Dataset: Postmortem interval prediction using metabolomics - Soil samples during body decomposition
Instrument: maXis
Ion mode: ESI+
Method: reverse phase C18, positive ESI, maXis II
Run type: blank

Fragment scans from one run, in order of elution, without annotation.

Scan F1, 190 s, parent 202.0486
202.047 999
99.081 43

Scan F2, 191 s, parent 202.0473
202.049 999
160.996 134

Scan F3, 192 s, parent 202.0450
202.048 999
184.132 100
181.025 69

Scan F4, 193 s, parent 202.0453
186.062 999
132.982 640

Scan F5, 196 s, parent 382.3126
360.237 72
354.238 57
353.232 49
343.166 51
341.034 43
331.119 51
321.183 42
311.133 36
298.114 93
273.162 76
265.083 64
202.158 66
202.036 52
200.178 107
184.147 184
184.079 69
183.149 999
183.116 181
173.062 42
156.140 84

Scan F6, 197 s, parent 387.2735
382.994 31
323.942 33
315.110 39
298.979 35
239.031 33
206.123 140
205.129 999
205.081 62
203.107 52
179.126 39
178.971 36
178.113 150

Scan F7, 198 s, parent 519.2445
496.042 58
482.346 47
481.011 53
431.933 92
424.484 77
422.996 74
365.133 48
339.107 129
338.099 365
337.284 68
337.104 999
337.067 74
337.032 103
336.872 31
325.007 95
321.937 79
320.947 56
311.246 71
311.207 42
303.277 34
285.109 48
281.912 71
247.090 48
229.922 40
205.130 69
95.002 129

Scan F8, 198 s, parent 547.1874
365.141 56
339.109 39
338.102 219
337.106 999
337.021 33
233.078 151

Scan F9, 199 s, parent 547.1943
338.102 150
337.101 999
337.049 92
233.077 112

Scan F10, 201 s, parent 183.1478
183.146 999
179.111 93
165.085 263
161.110 130
161.048 103
159.971 298
157.134 74
156.140 979
156.086 115
141.951 45
139.114 64
127.081 66
111.074 95
97.947 113
89.065 55

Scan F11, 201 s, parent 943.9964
943.982 999
904.160 114
899.558 52
894.622 42
878.053 177
789.966 78
774.149 130
749.087 104
703.758 94
656.955 169
646.567 94
643.916 47
639.371 60
635.446 78
585.120 70
568.940 99
565.960 156
556.532 94
547.580 65
546.646 148
546.602 143
525.288 127
438.998 91
421.069 83
395.120 151
366.913 172
356.995 112
290.141 78

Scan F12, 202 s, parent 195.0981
195.095 999
186.877 55
179.054 220
177.131 155
173.963 260
155.059 110
133.054 180
